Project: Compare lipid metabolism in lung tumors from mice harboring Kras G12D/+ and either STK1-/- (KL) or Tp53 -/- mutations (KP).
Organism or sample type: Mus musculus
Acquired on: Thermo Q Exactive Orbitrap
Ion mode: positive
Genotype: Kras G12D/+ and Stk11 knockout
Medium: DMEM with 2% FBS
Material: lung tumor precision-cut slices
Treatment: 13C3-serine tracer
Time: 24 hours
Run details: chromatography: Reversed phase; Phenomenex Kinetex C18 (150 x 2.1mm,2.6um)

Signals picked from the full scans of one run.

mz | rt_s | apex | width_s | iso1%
962.853 | 848 | 7.8e5 | 20 | 71
1067.644 | 848 | 7.4e5 | 10 | -
644.595 | 849 | 3.5e6 | 5 | 42
890.722 | 849 | 2.0e6 | 13 | 71
586.591 | 849 | 1.5e6 | 5 | -
658.576 | 849 | 9.5e5 | 7 | 40
664.587 | 849 | 7.1e6 | 7 | -
863.696 | 849 | 1.4e6 | 7 | 61
834.637 | 849 | 9.7e5 | 7 | -
941.858 | 849 | 8.2e5 | 19 | -
842.664 | 849 | 7.4e5 | 5 | -
580.602 | 850 | 1.8e6 | 6 | 39
886.858 | 850 | 1.5e6 | 10 | 65
799.748 | 850 | 1.4e6 | 16 | 26
752.582 | 850 | 8.4e5 | 7 | -
970.785 | 850 | 5.6e6 | 28 | 71
907.259 | 850 | 1.6e6 | 6 | 57
587.595 | 850 | 7.5e5 | 4 | -
647.561 | 851 | 1.4e6 | 6 | -
829.686 | 851 | 1.3e6 | 10 | -
1292.217 | 851 | 1.0e6 | 5 | 109
665.591 | 851 | 3.0e6 | 7 | -
906.260 | 851 | 1.7e6 | 5 | -
677.655 | 851 | 1.6e6 | 6 | 48
876.683 | 851 | 1.6e6 | 9 | 60
818.663 | 852 | 5.4e6 | 10 | 52
654.666 | 852 | 3.1e6 | 10 | -
636.655 | 852 | 2.2e6 | 5 | -
1270.235 | 852 | 1.9e6 | 5 | 100
1303.294 | 852 | 1.6e6 | 7 | 93
1079.808 | 852 | 9.2e5 | 3 | -
1078.804 | 852 | 8.1e5 | 7 | -
699.607 | 852 | 8.1e5 | 11 | -
1525.349 | 852 | 7.3e5 | 7 | -
848.761 | 852 | 7.3e5 | 11 | -
856.679 | 852 | 7.1e5 | 9 | 64
1578.380 | 852 | 1.3e6 | 3 | 59
613.610 | 853 | 3.3e6 | 6 | -
1504.368 | 853 | 9.2e5 | 7 | 72
1225.138 | 853 | 8.0e5 | 5 | -
1318.232 | 853 | 7.6e6 | 5 | 100
622.577 | 853 | 4.5e6 | 6 | 40
686.584 | 853 | 3.1e6 | 6 | 47
902.700 | 853 | 1.1e6 | 8 | 50
810.637 | 853 | 9.3e5 | 8 | -
1526.352 | 853 | 9.0e5 | 4 | 68
729.585 | 853 | 8.9e5 | 7 | -
1325.276 | 853 | 8.4e5 | 4 | 109
612.607 | 854 | 4.8e6 | 7 | -
707.676 | 854 | 2.7e6 | 7 | -
828.683 | 854 | 2.4e6 | 16 | -
1554.383 | 855 | 3.0e6 | 6 | 55
1553.381 | 855 | 1.9e6 | 9 | -
728.582 | 856 | 1.8e6 | 4 | -
708.680 | 856 | 1.3e6 | 6 | -
673.619 | 856 | 1.0e6 | 7 | -
623.503 | 856 | 9.1e5 | 7 | -
674.629 | 856 | 1.9e6 | 5 | 35
653.663 | 856 | 1.5e6 | 5 | -
639.591 | 856 | 1.2e6 | 6 | -
708.544 | 856 | 8.8e5 | 9 | -
950.797 | 856 | 8.7e5 | 10 | -
600.608 | 856 | 7.6e5 | 7 | -
1269.155 | 856 | 7.4e5 | 2 | -
838.702 | 857 | 2.3e6 | 5 | 64
582.543 | 857 | 1.9e6 | 6 | -
679.584 | 857 | 9.0e5 | 7 | 54
802.632 | 857 | 6.1e6 | 9 | 46
1575.363 | 857 | 1.9e6 | 14 | 127
1267.148 | 857 | 9.4e5 | 5 | -
783.762 | 857 | 8.8e5 | 17 | 47
635.500 | 857 | 7.4e5 | 6 | -
864.700 | 857 | 7.1e5 | 9 | -
619.527 | 858 | 6.4e6 | 6 | 50
597.545 | 858 | 5.5e6 | 5 | 40
943.714 | 858 | 5.1e6 | 17 | -
852.683 | 858 | 5.1e6 | 7 | 59
846.685 | 858 | 3.4e6 | 15 | -
933.809 | 858 | 3.1e6 | 14 | -
951.740 | 858 | 2.9e6 | 15 | -
836.695 | 858 | 2.1e6 | 5 | 60
952.796 | 858 | 1.8e6 | 15 | -
1004.845 | 858 | 1.6e6 | 14 | -
652.659 | 858 | 1.5e6 | 5 | -
940.738 | 858 | 1.4e6 | 13 | 75
882.791 | 858 | 1.6e6 | 9 | -
672.592 | 859 | 4.5e6 | 7 | 57
782.760 | 859 | 1.5e6 | 14 | -
790.691 | 859 | 1.5e6 | 14 | -
964.807 | 859 | 1.2e6 | 21 | -
602.521 | 859 | 1.0e6 | 10 | -
1054.804 | 859 | 1.0e6 | 7 | -
788.543 | 859 | 9.1e5 | 59 | -
812.672 | 859 | 8.1e5 | 27 | -
828.743 | 859 | 7.5e5 | 11 | -
926.797 | 859 | 2.8e6 | 10 | -
932.806 | 860 | 3.4e6 | 22 | -
704.581 | 860 | 2.6e6 | 6 | 57
965.810 | 860 | 1.4e6 | 10 | 51
769.700 | 860 | 9.2e5 | 9 | -
654.639 | 860 | 8.0e5 | 7 | -
953.799 | 860 | 1.8e6 | 11 | -
1174.055 | 860 | 1.4e6 | 4 | 79
771.647 | 860 | 9.6e5 | 15 | -
810.600 | 860 | 8.6e5 | 15 | -
828.647 | 861 | 6.4e6 | 7 | 55
606.619 | 861 | 4.0e6 | 8 | -
1030.804 | 861 | 2.0e6 | 11 | 59
911.816 | 861 | 9.9e5 | 14 | -
953.746 | 861 | 7.0e5 | 17 | -
1132.044 | 861 | 2.8e6 | 4 | 96
593.490 | 861 | 2.1e6 | 5 | 42
1225.138 | 861 | 2.1e6 | 5 | 86
934.812 | 861 | 1.3e6 | 4 | -
845.662 | 861 | 1.2e6 | 8 | 55
905.759 | 861 | 1.1e6 | 9 | -
633.505 | 861 | 7.1e5 | 5 | -
913.762 | 862 | 9.1e5 | 4 | -
876.647 | 862 | 6.1e6 | 5 | 56
902.759 | 862 | 4.3e6 | 14 | 66
878.700 | 862 | 2.5e6 | 8 | 57
607.622 | 862 | 2.1e6 | 7 | -
889.726 | 862 | 1.4e6 | 26 | -
874.653 | 862 | 1.1e6 | 28 | 82
887.779 | 862 | 1.1e6 | 25 | -
866.661 | 862 | 8.8e5 | 17 | 67
908.806 | 863 | 8.2e6 | 19 | 63
768.698 | 863 | 3.5e6 | 19 | -
1003.843 | 863 | 2.1e6 | 19 | -
613.555 | 863 | 1.7e6 | 6 | -
822.672 | 863 | 1.6e6 | 6 | 63
651.532 | 863 | 1.2e6 | 6 | 65
1005.849 | 863 | 1.1e6 | 12 | -
839.554 | 863 | 7.3e5 | 5 | -
596.561 | 863 | 6.8e6 | 6 | 41
671.573 | 863 | 6.4e6 | 16 | 50
855.702 | 863 | 8.9e5 | 10 | -
1315.203 | 864 | 2.8e6 | 7 | -
826.713 | 864 | 1.2e6 | 7 | -
815.553 | 864 | 8.2e5 | 51 | -
518.368 | 864 | 7.9e5 | 12 | -
669.628 | 865 | 2.5e6 | 14 | -
601.518 | 865 | 2.2e6 | 15 | -
904.766 | 865 | 1.0e6 | 9 | -
886.776 | 866 | 5.4e6 | 24 | -
1316.206 | 866 | 2.3e6 | 12 | 70
854.699 | 866 | 1.1e6 | 9 | -
677.653 | 866 | 8.4e5 | 7 | -
678.618 | 866 | 7.8e5 | 14 | -
1530.383 | 866 | 8.6e5 | 5 | 116
670.576 | 867 | 8.1e6 | 6 | -
654.552 | 867 | 9.5e5 | 7 | -
888.838 | 867 | 1.4e6 | 41 | -
696.625 | 867 | 1.4e6 | 8 | 67
839.697 | 868 | 6.7e6 | 9 | -
608.624 | 868 | 1.9e6 | 6 | 55
961.796 | 868 | 7.2e5 | 17 | -
646.611 | 868 | 1.9e6 | 6 | -
968.754 | 868 | 9.7e5 | 8 | -
623.561 | 869 | 2.7e6 | 7 | -
647.615 | 869 | 1.4e6 | 6 | -
892.676 | 869 | 9.1e5 | 10 | -
1529.379 | 869 | 7.8e5 | 5 | -
879.730 | 869 | 7.0e5 | 5 | -
695.558 | 869 | 1.0e6 | 6 | 49
645.543 | 870 | 3.7e6 | 7 | 46
846.292 | 870 | 1.8e6 | 6 | 71
854.723 | 870 | 8.9e5 | 9 | -
608.560 | 870 | 7.4e5 | 6 | -
919.848 | 870 | 4.7e6 | 19 | -
944.715 | 870 | 3.7e6 | 23 | -
946.718 | 870 | 9.3e5 | 10 | -
659.521 | 870 | 8.3e5 | 7 | -
673.576 | 871 | 2.1e6 | 9 | 45
874.629 | 871 | 7.3e5 | 8 | -
603.532 | 871 | 3.7e6 | 8 | -
845.737 | 871 | 3.2e6 | 10 | 30
633.572 | 871 | 1.3e6 | 6 | -
956.806 | 871 | 8.8e5 | 20 | -
920.852 | 872 | 3.0e6 | 19 | 37
613.555 | 872 | 2.3e6 | 7 | -
852.701 | 872 | 9.4e5 | 8 | -
945.714 | 872 | 2.0e6 | 13 | -
888.802 | 872 | 1.0e6 | 12 | 71
854.759 | 872 | 9.1e5 | 24 | -
604.536 | 873 | 1.5e6 | 8 | -
653.548 | 873 | 3.2e6 | 12 | -
634.640 | 873 | 2.8e6 | 9 | 34
851.697 | 873 | 1.6e6 | 9 | -
614.558 | 873 | 9.5e5 | 7 | -
523.508 | 873 | 7.8e5 | 9 | -
672.625 | 874 | 3.9e6 | 6 | -
844.732 | 874 | 3.3e6 | 15 | -
673.629 | 874 | 2.9e6 | 6 | -
674.632 | 874 | 2.6e6 | 6 | 39
716.618 | 874 | 1.6e6 | 8 | 45
1024.823 | 874 | 8.7e5 | 17 | -
629.550 | 874 | 5.3e6 | 6 | 47
828.648 | 874 | 4.9e6 | 8 | 55
975.810 | 874 | 2.4e6 | 24 | -
621.628 | 874 | 1.8e6 | 5 | -
1302.289 | 874 | 7.5e5 | 4 | 67
733.537 | 875 | 1.3e6 | 6 | -
855.668 | 875 | 9.7e5 | 7 | -
891.811 | 875 | 7.4e5 | 27 | -
658.610 | 875 | 2.2e6 | 6 | 49
977.756 | 875 | 2.1e6 | 20 | -
979.763 | 875 | 7.7e5 | 13 | -
826.634 | 876 | 2.2e6 | 12 | -
916.677 | 876 | 1.2e6 | 7 | 43
780.759 | 877 | 8.9e5 | 37 | -
878.664 | 877 | 8.9e5 | 10 | 48
990.754 | 877 | 3.1e6 | 11 | 89
677.547 | 877 | 1.6e6 | 7 | 65
695.675 | 877 | 7.3e5 | 5 | -
827.637 | 878 | 1.4e6 | 14 | -
762.527 | 878 | 8.9e5 | 41 | -
870.755 | 878 | 7.8e5 | 19 | -
978.760 | 878 | 1.7e6 | 18 | -
1498.409 | 878 | 1.0e6 | 11 | -
1502.408 | 878 | 9.4e5 | 17 | -
916.738 | 879 | 4.1e6 | 29 | 67
915.820 | 879 | 1.2e6 | 26 | -
569.550 | 879 | 1.0e6 | 6 | -
660.614 | 879 | 8.9e5 | 12 | -
1009.890 | 880 | 1.2e6 | 23 | -
551.539 | 880 | 8.8e5 | 7 | -
920.710 | 880 | 7.1e6 | 10 | 58
666.603 | 880 | 3.1e6 | 13 | 50
607.566 | 880 | 1.5e6 | 17 | 48
1500.409 | 880 | 1.5e6 | 12 | 73
914.816 | 880 | 1.4e6 | 37 | -
832.679 | 880 | 1.2e6 | 8 | -
941.809 | 880 | 9.3e5 | 14 | -
662.644 | 881 | 7.0e6 | 6 | 49
644.634 | 881 | 4.4e6 | 6 | 48
931.772 | 881 | 1.2e6 | 30 | -
1503.408 | 881 | 8.4e5 | 12 | -
960.892 | 881 | 8.1e5 | 4 | 52
740.618 | 881 | 8.0e5 | 5 | -
928.796 | 881 | 2.3e6 | 14 | -
1414.975 | 881 | 1.3e6 | 9 | 80
1397.948 | 881 | 1.3e6 | 6 | 63
816.649 | 881 | 1.1e6 | 5 | 42
622.577 | 881 | 9.3e5 | 13 | 55
883.764 | 881 | 9.1e5 | 6 | -
897.715 | 882 | 2.7e6 | 10 | -
919.715 | 882 | 3.6e6 | 15 | -
1499.411 | 882 | 1.4e6 | 17 | -
958.821 | 882 | 1.3e6 | 17 | 85
589.555 | 882 | 1.1e6 | 13 | 41
686.571 | 882 | 9.0e5 | 7 | 46
786.637 | 882 | 8.0e5 | 7 | -
983.825 | 882 | 7.4e5 | 9 | -
917.826 | 883 | 1.0e6 | 21 | -
886.858 | 883 | 7.5e5 | 20 | -
793.569 | 883 | 7.1e5 | 30 | -
896.708 | 883 | 4.6e6 | 16 | -
940.806 | 883 | 1.5e6 | 16 | -
600.506 | 884 | 1.9e6 | 22 | -
907.793 | 884 | 4.1e6 | 21 | -
754.597 | 884 | 2.0e6 | 8 | 52
1006.880 | 884 | 1.4e6 | 32 | -
929.800 | 885 | 1.9e6 | 6 | -
957.846 | 885 | 1.2e6 | 18 | -
650.598 | 885 | 8.0e5 | 6 | -
720.665 | 885 | 4.3e6 | 20 | -
882.761 | 885 | 2.2e6 | 23 | -
1709.466 | 886 | 7.6e5 | 13 | -
953.757 | 886 | 2.1e6 | 17 | -
593.550 | 886 | 1.1e6 | 6 | -
942.744 | 887 | 2.0e6 | 10 | -
843.684 | 887 | 1.7e6 | 20 | -
889.844 | 887 | 1.3e6 | 36 | -
785.664 | 887 | 1.2e6 | 5 | 36
837.807 | 887 | 8.5e5 | 19 | -
820.703 | 887 | 7.9e5 | 7 | -
933.840 | 887 | 7.3e5 | 15 | -
952.831 | 888 | 7.3e6 | 26 | -
906.790 | 888 | 6.1e6 | 21 | -
862.776 | 888 | 5.2e6 | 19 | -
676.660 | 888 | 5.0e6 | 6 | -
858.781 | 888 | 4.7e6 | 21 | -
881.757 | 888 | 3.9e6 | 24 | -
902.800 | 888 | 3.8e6 | 10 | -
852.744 | 888 | 3.2e6 | 15 | 72
721.668 | 888 | 2.3e6 | 19 | -
829.653 | 888 | 2.0e6 | 10 | 29
600.607 | 888 | 1.5e6 | 4 | 35
930.781 | 888 | 1.1e6 | 17 | -
871.678 | 888 | 8.8e5 | 19 | -
828.712 | 888 | 4.7e6 | 19 | -
624.592 | 888 | 2.2e6 | 15 | 49
828.683 | 888 | 1.7e6 | 10 | 62
821.662 | 888 | 1.2e6 | 10 | -
1708.458 | 888 | 9.8e5 | 15 | -
951.740 | 889 | 1.8e6 | 25 | -
1704.510 | 889 | 1.1e6 | 9 | 66
981.849 | 889 | 9.7e5 | 16 | 54
869.734 | 889 | 8.0e5 | 18 | -
678.666 | 889 | 5.9e6 | 6 | 39
599.503 | 889 | 4.0e6 | 23 | -
677.663 | 889 | 3.9e6 | 6 | -
928.774 | 889 | 3.0e6 | 18 | 80
980.278 | 889 | 2.3e6 | 6 | 72
890.724 | 889 | 1.5e6 | 12 | -
863.780 | 889 | 1.4e6 | 17 | -
836.543 | 889 | 1.2e6 | 22 | -
850.714 | 889 | 1.2e6 | 13 | 61
1007.884 | 889 | 1.1e6 | 27 | -
620.634 | 889 | 1.1e6 | 5 | -
859.698 | 889 | 7.1e5 | 12 | -
940.738 | 890 | 8.3e6 | 10 | 62
663.647 | 890 | 1.9e6 | 7 | -
853.768 | 890 | 1.3e6 | 9 | -
685.537 | 890 | 9.0e5 | 6 | -
840.728 | 890 | 3.6e6 | 7 | 56
642.566 | 890 | 1.1e6 | 13 | 57
551.539 | 890 | 9.3e5 | 6 | 44
862.711 | 891 | 1.4e6 | 6 | -
865.726 | 891 | 1.2e6 | 17 | -
883.824 | 891 | 1.2e6 | 30 | -
569.550 | 891 | 8.3e5 | 6 | -
862.735 | 891 | 7.2e5 | 26 | -
852.765 | 891 | 1.8e6 | 14 | -
858.694 | 891 | 1.4e6 | 12 | -
891.726 | 891 | 9.7e5 | 11 | -
722.672 | 891 | 8.1e5 | 19 | -
549.487 | 892 | 4.8e6 | 19 | -
1703.501 | 892 | 8.2e5 | 16 | -
931.833 | 892 | 5.3e6 | 30 | -
1627.474 | 892 | 1.8e6 | 10 | 84
804.684 | 892 | 1.4e6 | 9 | 63
859.785 | 892 | 1.4e6 | 18 | -
863.713 | 892 | 8.6e5 | 6 | -
1632.432 | 892 | 7.5e5 | 15 | -
523.472 | 893 | 2.0e6 | 20 | 50
1023.820 | 893 | 1.9e6 | 37 | -
978.839 | 893 | 1.0e6 | 23 | -
692.618 | 893 | 1.6e6 | 9 | -
826.766 | 894 | 2.8e6 | 17 | 28
730.597 | 894 | 5.9e6 | 6 | -
1000.832 | 894 | 2.1e6 | 17 | 82
732.604 | 894 | 9.6e5 | 6 | -
932.837 | 895 | 1.9e6 | 29 | -
657.581 | 895 | 1.5e6 | 8 | 58
878.761 | 895 | 1.4e6 | 17 | -
782.685 | 895 | 1.2e6 | 8 | 57
1629.482 | 895 | 1.2e6 | 10 | -
860.676 | 895 | 3.4e6 | 6 | 81
550.491 | 895 | 1.9e6 | 20 | -
1445.946 | 895 | 8.0e5 | 6 | 98
693.621 | 895 | 7.6e5 | 10 | -
1684.532 | 895 | 7.5e5 | 15 | 98
731.600 | 896 | 3.1e6 | 6 | -
674.608 | 896 | 3.1e6 | 7 | 45
806.569 | 896 | 2.0e6 | 35 | -
1423.963 | 896 | 1.8e6 | 8 | 93
573.487 | 896 | 1.6e6 | 6 | -
880.761 | 896 | 1.5e6 | 5 | -
960.880 | 896 | 1.2e6 | 13 | -
907.823 | 896 | 1.1e6 | 27 | -
884.805 | 896 | 1.1e6 | 14 | -
806.687 | 896 | 1.1e6 | 7 | -
864.777 | 896 | 9.7e5 | 18 | -
766.634 | 896 | 9.1e5 | 7 | 71
771.649 | 896 | 8.8e5 | 4 | -
624.506 | 896 | 8.6e5 | 16 | -
1032.819 | 896 | 8.1e5 | 8 | -
704.633 | 896 | 7.9e5 | 16 | -
946.724 | 896 | 7.0e5 | 7 | -
830.699 | 896 | 4.2e6 | 10 | 65
1022.816 | 896 | 2.9e6 | 23 | -
1440.990 | 896 | 1.8e6 | 8 | 100
836.806 | 896 | 1.3e6 | 20 | -
938.815 | 897 | 1.0e6 | 4 | 41
580.528 | 897 | 9.2e5 | 19 | -
908.766 | 897 | 3.1e6 | 16 | -
999.820 | 899 | 2.9e6 | 13 | -
927.783 | 899 | 1.6e6 | 15 | -
939.794 | 899 | 1.3e6 | 9 | -
895.866 | 899 | 8.3e5 | 11 | -
1776.510 | 899 | 7.6e5 | 16 | 100
945.756 | 899 | 7.5e5 | 7 | -
954.829 | 899 | 8.1e6 | 38 | -
909.769 | 899 | 2.0e6 | 15 | -
832.734 | 899 | 2.0e6 | 9 | 83
742.597 | 899 | 9.8e5 | 7 | 57
780.613 | 899 | 9.4e5 | 7 | -
956.774 | 899 | 7.1e5 | 38 | -
924.742 | 899 | 7.1e5 | 11 | 64
798.666 | 900 | 1.4e6 | 9 | -
808.702 | 900 | 1.5e6 | 9 | -
1701.491 | 900 | 8.5e5 | 12 | 111
682.670 | 900 | 7.4e5 | 6 | -
706.597 | 901 | 3.9e6 | 9 | 49
879.744 | 901 | 1.1e6 | 6 | -
926.780 | 901 | 2.4e6 | 25 | -
797.662 | 901 | 2.1e6 | 16 | -
938.792 | 901 | 1.9e6 | 22 | -
